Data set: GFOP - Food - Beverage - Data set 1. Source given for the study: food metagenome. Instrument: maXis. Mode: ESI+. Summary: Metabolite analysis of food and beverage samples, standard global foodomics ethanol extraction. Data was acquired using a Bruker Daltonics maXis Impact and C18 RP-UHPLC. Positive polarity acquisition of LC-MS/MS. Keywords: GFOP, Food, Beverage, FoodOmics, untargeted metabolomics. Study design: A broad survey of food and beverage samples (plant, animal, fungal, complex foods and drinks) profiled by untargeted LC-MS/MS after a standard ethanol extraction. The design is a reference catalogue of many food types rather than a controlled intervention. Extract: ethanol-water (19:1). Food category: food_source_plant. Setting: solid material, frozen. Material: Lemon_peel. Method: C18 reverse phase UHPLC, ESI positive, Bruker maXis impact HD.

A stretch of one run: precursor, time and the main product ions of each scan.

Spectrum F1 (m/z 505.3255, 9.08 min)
```text
85.1004	49
89.0613	58
121.0662	49
133.0851	48
147.0361	34
287.1532	39
309.2795	75
331.3037	41
451.2292	34
502.3609	66
502.8137	53
503.2888	34
503.3303	70
505.3243	1000
```

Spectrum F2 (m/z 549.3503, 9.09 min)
```text
407.2068	21
444.2309	17
451.2199	14
494.0023	14
495.2520	15
546.3502	36
546.3808	35
547.3669	134
549.3514	1000
```

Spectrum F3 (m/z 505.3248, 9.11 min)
```text
89.0608	47
121.0655	77
147.0448	36
184.1068	25
407.1918	25
479.2438	28
502.3208	47
502.3666	31
502.8142	26
503.3384	76
505.3242	1000
```

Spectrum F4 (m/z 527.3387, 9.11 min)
```text
85.1037	21
89.0596	34
121.0635	34
133.0859	58
135.0804	23
177.1125	36
184.0736	19
210.1208	18
233.0271	22
315.1826	39
317.2816	22
331.3028	25
481.2473	17
524.3356	21
524.3665	42
525.2944	28
525.3721	63
527.3377	1000
```

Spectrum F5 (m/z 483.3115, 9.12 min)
```text
102.0695	38
228.2320	35
256.2639	81
480.3073	74
480.4241	38
480.5134	1000
481.3030	65
481.3627	65
481.5170	540
483.3102	294
```

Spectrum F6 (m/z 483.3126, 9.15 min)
```text
121.0653	71
256.2661	88
480.5146	1000
481.3073	52
481.3676	111
481.5176	566
483.3118	282
```

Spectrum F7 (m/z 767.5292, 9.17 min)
```text
133.0851	6
184.0741	7
764.5718	10
765.5150	20
767.5294	1000
```

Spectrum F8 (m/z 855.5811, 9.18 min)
```text
133.0857	15
177.1138	11
283.0193	96
284.0245	6
332.3068	5
375.3288	6
376.3299	10
573.4882	15
574.4943	9
851.6281	12
852.6305	13
853.5668	7
855.5820	1000
```

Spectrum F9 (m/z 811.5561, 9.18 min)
```text
133.0867	11
184.0738	8
376.3297	7
808.6035	11
809.5383	11
811.5552	1000
```

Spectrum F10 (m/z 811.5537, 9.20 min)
```text
133.0869	15
177.1122	6
184.0718	6
375.3264	8
376.3269	7
811.5547	1000
```

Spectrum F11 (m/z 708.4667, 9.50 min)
```text
89.0584	14
133.0863	70
144.0776	54
166.0920	43
177.1106	31
188.1057	35
232.1305	17
254.1413	15
265.1700	13
333.1889	16
377.2290	16
502.3363	14
705.4271	15
705.5021	27
705.9837	16
706.4926	30
708.4633	1000
```

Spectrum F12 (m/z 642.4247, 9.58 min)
```text
89.0615	23
133.0853	84
144.0777	61
165.0905	25
166.0890	35
177.1115	56
210.1143	34
221.1530	18
333.1902	24
345.3175	23
403.2388	19
419.2256	18
421.2477	23
640.4104	20
642.4231	1000
```

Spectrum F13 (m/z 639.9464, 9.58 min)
```text
89.0604	552
133.0841	599
144.0750	695
166.0910	394
177.1073	434
377.2149	376
441.3202	290
637.4307	1000
```

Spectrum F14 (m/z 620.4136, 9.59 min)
```text
289.9415	49
291.9381	35
331.9543	119
351.9594	83
353.9556	42
373.9621	35
393.9698	188
413.9771	113
415.9725	130
455.9881	178
457.9816	50
475.9936	197
477.9889	369
540.0064	1000
541.0074	91
558.0165	335
559.0204	37
620.4113	527
```

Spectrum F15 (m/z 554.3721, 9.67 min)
```text
121.0972	30
133.0833	50
135.1179	79
143.0865	31
144.0764	34
145.1032	48
146.1060	27
157.1045	28
173.1315	37
187.1480	35
197.1376	47
551.3656	29
551.6263	58
552.6199	33
554.3734	1000
```

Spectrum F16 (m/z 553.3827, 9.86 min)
```text
115.1125	14
173.1510	17
262.2511	11
316.2843	9
550.3853	19
550.6243	54
550.8408	9
551.3642	11
551.6340	30
553.3817	1000
```

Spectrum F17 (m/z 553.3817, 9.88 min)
```text
256.2602	26
262.2551	76
263.2595	21
280.2541	26
298.2782	31
316.2808	20
536.5022	52
550.3820	36
550.6276	146
551.4394	21
551.6356	88
553.3811	1000
```

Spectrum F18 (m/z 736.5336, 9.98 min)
```text
108.0884	6
117.0913	8
184.0735	24
264.2674	6
282.2767	16
300.2907	12
306.2802	5
482.3139	5
536.5062	13
554.5139	36
555.5185	16
572.5253	16
573.5279	5
595.4731	5
733.5179	5
736.5339	1000
```

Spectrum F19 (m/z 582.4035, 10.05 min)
```text
173.1526	27
369.2618	7
429.2812	8
439.4124	7
558.0162	17
579.3562	24
579.4415	22
580.3563	12
580.4462	7
582.4033	1000
```

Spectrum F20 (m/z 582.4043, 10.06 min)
```text
115.1125	14
121.1001	7
173.1558	23
174.1642	6
439.4204	6
475.9858	7
558.0211	10
579.3580	20
579.4392	22
580.3605	6
580.4436	6
582.4031	1000
```

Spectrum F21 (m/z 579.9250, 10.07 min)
```text
115.1109	513
173.1547	1000
231.1981	362
321.2447	265
577.4971	302
```

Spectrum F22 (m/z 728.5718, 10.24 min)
```text
184.0732	557
250.2542	105
262.2526	1000
263.2552	199
276.2682	654
277.2705	126
280.2656	143
294.2821	137
530.4952	411
531.4958	159
532.5042	111
548.5031	306
549.5078	130
585.4888	157
598.4913	94
599.4951	432
710.5551	103
725.4795	186
```

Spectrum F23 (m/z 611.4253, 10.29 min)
```text
115.1126	18
147.1125	12
173.1534	41
231.1935	16
261.2245	10
335.2558	11
611.4241	1000
```

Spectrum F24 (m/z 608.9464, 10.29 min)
```text
115.1125	406
173.1525	1000
185.1403	244
```

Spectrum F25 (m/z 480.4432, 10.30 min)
```text
84.0433	53
95.0872	53
109.0998	54
168.1396	84
228.2334	66
282.2816	77
300.2881	70
420.4216	116
421.4218	92
438.4341	197
439.4339	70
480.4411	1000
```

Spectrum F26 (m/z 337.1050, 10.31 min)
```text
83.0878	241
88.0770	278
102.0919	429
130.1220	238
135.1160	267
203.0346	1000
337.1025	469
```

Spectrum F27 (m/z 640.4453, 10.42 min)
```text
115.1112	14
173.1520	24
185.1343	8
298.2725	6
311.2161	6
637.4322	53
638.4370	27
638.5789	10
640.4452	1000
```

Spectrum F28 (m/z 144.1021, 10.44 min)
```text
62.9317	186
84.0828	176
121.9658	362
131.9645	51
144.1015	1000
```

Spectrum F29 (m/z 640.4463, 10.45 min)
```text
115.1137	12
117.0924	9
173.1543	36
174.1578	6
185.1355	5
231.1965	7
371.2390	6
387.2728	6
429.2912	7
485.3493	6
637.3679	5
637.4273	34
638.4352	17
640.4453	1000
```

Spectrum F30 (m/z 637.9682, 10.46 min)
```text
115.1115	578
117.0929	110
173.1556	1000
174.1579	145
175.1340	125
231.1952	260
255.1551	108
311.2220	108
325.1990	116
429.2823	116
634.4395	108
635.4183	157
636.4492	107
```

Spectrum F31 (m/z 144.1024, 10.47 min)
```text
62.9304	105
84.0825	141
85.0856	61
121.9668	277
131.9597	49
144.1014	1000
```

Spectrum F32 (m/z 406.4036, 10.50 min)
```text
107.0830	267
109.0988	148
112.0776	151
135.1184	205
137.1309	114
272.2957	132
296.3317	167
306.3138	114
320.3277	236
322.3165	438
324.3286	128
334.3489	188
348.3661	579
349.3634	181
350.3433	329
406.4045	1000
```

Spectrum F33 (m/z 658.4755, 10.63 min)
```text
81.0314	74
115.1129	600
117.0908	232
173.1530	1000
174.1572	95
175.1378	72
231.1958	180
233.1740	78
255.1613	70
311.2181	102
369.2633	150
371.2438	212
387.2744	110
427.3030	85
429.2814	206
445.3169	93
487.3260	90
503.3605	95
```

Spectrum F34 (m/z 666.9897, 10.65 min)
```text
115.1120	447
117.0907	159
173.1546	1000
185.1358	235
231.1970	212
233.1731	110
282.2774	291
300.2862	95
311.2186	101
369.2588	130
371.2407	143
429.2771	130
573.4913	110
634.6125	127
652.6247	144
659.4822	102
663.4420	90
664.4465	92
```

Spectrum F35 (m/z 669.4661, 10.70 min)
```text
115.1125	29
117.0878	10
173.1529	31
174.1567	8
185.1364	13
231.1991	15
232.1998	10
239.2338	8
261.2260	8
264.2831	8
311.2278	10
429.2805	12
573.4884	26
652.6277	11
667.4040	46
667.4437	37
669.4657	1000
```

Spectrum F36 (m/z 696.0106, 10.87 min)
```text
115.1114	404
117.0900	302
173.1551	1000
185.1374	204
214.1563	184
231.1946	273
233.1725	213
261.2215	207
289.2370	189
311.2119	140
313.2704	172
335.2576	158
571.4755	317
572.4829	168
573.4941	328
575.5035	199
595.4774	178
599.5158	203
```

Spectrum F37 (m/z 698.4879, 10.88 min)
```text
115.1131	32
119.0870	11
173.1534	55
185.1351	18
214.1545	13
227.1994	13
231.1962	19
337.2721	9
427.2977	7
429.2799	8
559.4778	8
571.4700	13
573.4866	24
574.4931	9
575.4993	25
576.5051	10
599.5069	15
698.4876	1000
```

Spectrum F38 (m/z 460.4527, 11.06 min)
```text
81.0702	67
147.1160	66
308.2932	118
310.3107	62
324.3252	190
334.3510	91
336.3242	220
337.3281	129
374.3755	58
392.3847	60
460.4516	1000
```

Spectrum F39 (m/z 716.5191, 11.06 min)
```text
115.1124	112
117.0921	55
148.9982	48
173.1528	171
231.1956	49
239.2360	34
304.2625	35
313.2741	32
335.2557	41
369.2596	31
429.2843	43
547.4727	30
573.4890	1000
574.4927	425
575.4983	62
576.5086	32
595.4734	43
```

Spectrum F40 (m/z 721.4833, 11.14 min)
```text
137.1337	32
148.9975	54
183.0419	56
245.2260	44
263.2369	111
337.2745	152
597.4908	70
598.4911	32
599.5038	1000
600.5081	289
721.4816	35
```

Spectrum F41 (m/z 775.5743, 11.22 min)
```text
184.0735	856
185.0764	29
227.2026	71
228.2059	36
337.1681	27
775.5706	1000
```

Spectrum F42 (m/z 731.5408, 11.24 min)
```text
147.1261	14
183.0442	16
184.0725	30
227.1984	24
228.2036	14
263.2324	13
547.4673	17
600.5073	25
601.5042	30
602.5090	83
603.5228	29
727.9745	26
728.0214	23
728.4722	33
728.5137	48
729.4813	17
731.5451	1000
```

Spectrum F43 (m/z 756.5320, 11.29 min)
```text
115.1118	46
117.0930	20
173.1548	77
174.1562	15
184.0733	307
185.0744	20
185.1366	22
214.1544	25
227.2029	14
231.1958	21
289.2374	20
371.2416	16
573.4903	72
574.4916	20
631.5660	13
753.4759	24
754.0002	21
756.5292	1000
```

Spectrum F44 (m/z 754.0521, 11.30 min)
```text
115.1113	131
116.1129	52
117.0923	111
148.9996	84
173.1555	412
175.1335	53
183.0461	75
184.0736	1000
214.1544	70
227.1974	69
231.1963	109
289.2391	62
371.2376	48
573.4896	183
574.4900	50
750.5043	126
751.4949	68
751.5482	104
```

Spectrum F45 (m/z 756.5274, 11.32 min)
```text
115.1112	38
117.0894	16
173.1534	73
174.1577	16
184.0730	294
185.1323	12
214.1548	19
231.1956	26
279.0869	12
335.1466	14
337.1588	10
573.4884	93
574.4907	28
627.4655	10
753.4952	19
754.0043	10
754.5053	13
756.5284	1000
```

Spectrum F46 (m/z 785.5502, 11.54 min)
```text
115.1130	32
173.1533	69
184.0739	95
185.0736	19
185.1339	22
231.1963	22
337.1682	35
338.1715	30
339.1635	57
340.1677	17
574.4933	15
599.5038	163
600.5098	52
661.4299	27
782.5492	15
783.5187	18
783.5751	18
785.5499	1000
```

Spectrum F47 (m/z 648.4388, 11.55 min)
```text
186.1200	72
331.2103	45
337.1044	383
338.1051	46
389.2495	49
409.7660	52
438.2902	68
505.3365	45
525.3514	48
563.3735	47
632.4194	48
648.4397	1000
```

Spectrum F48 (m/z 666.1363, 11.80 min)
```text
117.0911	359
380.2439	392
389.2505	426
438.2863	325
447.2930	325
495.2636	1000
497.3455	380
505.3313	380
510.3277	473
525.3480	477
533.3342	325
551.3309	688
591.3615	426
651.4353	464
651.7716	869
663.4376	359
```

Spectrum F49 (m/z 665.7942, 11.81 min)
```text
87.0438	110
389.2547	119
409.2644	135
439.2027	136
475.2844	174
495.2682	1000
496.2668	350
496.3320	145
505.3208	122
551.3311	733
552.3348	313
607.3930	656
608.3878	139
621.4229	126
663.1164	145
663.4600	490
663.5179	125
```

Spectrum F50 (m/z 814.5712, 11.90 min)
```text
115.1119	38
152.0792	26
173.1552	82
599.5055	34
743.4630	41
811.4437	29
811.6066	852
812.4335	31
812.6122	486
814.5731	1000
```

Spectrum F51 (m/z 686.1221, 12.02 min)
```text
200.1227	67
255.2370	57
380.2485	71
394.2446	55
423.2627	83
438.2909	71
452.2761	87
475.2932	56
481.3027	67
510.3260	67
539.8505	97
591.3806	69
649.4183	79
682.4709	87
683.3756	75
683.4321	62
684.4744	62
686.1196	1000
```

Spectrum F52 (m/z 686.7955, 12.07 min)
```text
380.2489	71
475.2921	67
554.3708	47
563.3864	50
621.4333	53
679.4604	71
683.4622	64
686.7982	1000
```

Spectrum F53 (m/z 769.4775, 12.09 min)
```text
170.9825	31
195.0042	14
283.2585	26
325.2120	136
326.2141	16
433.2034	16
467.2582	83
468.2600	21
489.2354	92
490.2274	18
599.5084	25
600.5191	18
767.4638	38
767.5815	92
769.4773	1000
```

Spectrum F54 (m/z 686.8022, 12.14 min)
```text
409.2663	57
438.2854	69
438.7844	64
496.3310	94
505.3361	49
615.4954	198
616.5024	62
621.4094	69
679.4708	48
683.4763	67
686.8024	1000
```

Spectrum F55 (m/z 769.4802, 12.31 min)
```text
170.9790	55
325.2129	105
467.2530	71
468.2668	26
489.2367	126
490.2395	29
491.2442	19
599.5018	23
741.4495	14
767.4702	35
769.4794	1000
```

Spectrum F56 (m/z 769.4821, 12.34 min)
```text
170.9798	46
325.2100	134
326.2115	27
467.2565	114
468.2599	25
489.2352	106
490.2390	30
599.5020	15
766.5217	14
767.4659	32
767.5880	17
769.4765	1000
```

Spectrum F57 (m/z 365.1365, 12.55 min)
```text
365.1318	1000
```

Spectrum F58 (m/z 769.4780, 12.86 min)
```text
170.9785	50
325.2086	82
465.2330	20
467.2571	105
468.2701	20
489.2319	109
599.5074	35
767.4713	39
769.4760	1000
```

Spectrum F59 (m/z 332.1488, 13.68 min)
```text
105.0331	200
149.0589	1000
150.0639	100
157.9703	40
```

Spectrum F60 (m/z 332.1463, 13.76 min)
```text
105.0338	188
149.0589	1000
150.0628	115
219.9682	47
```
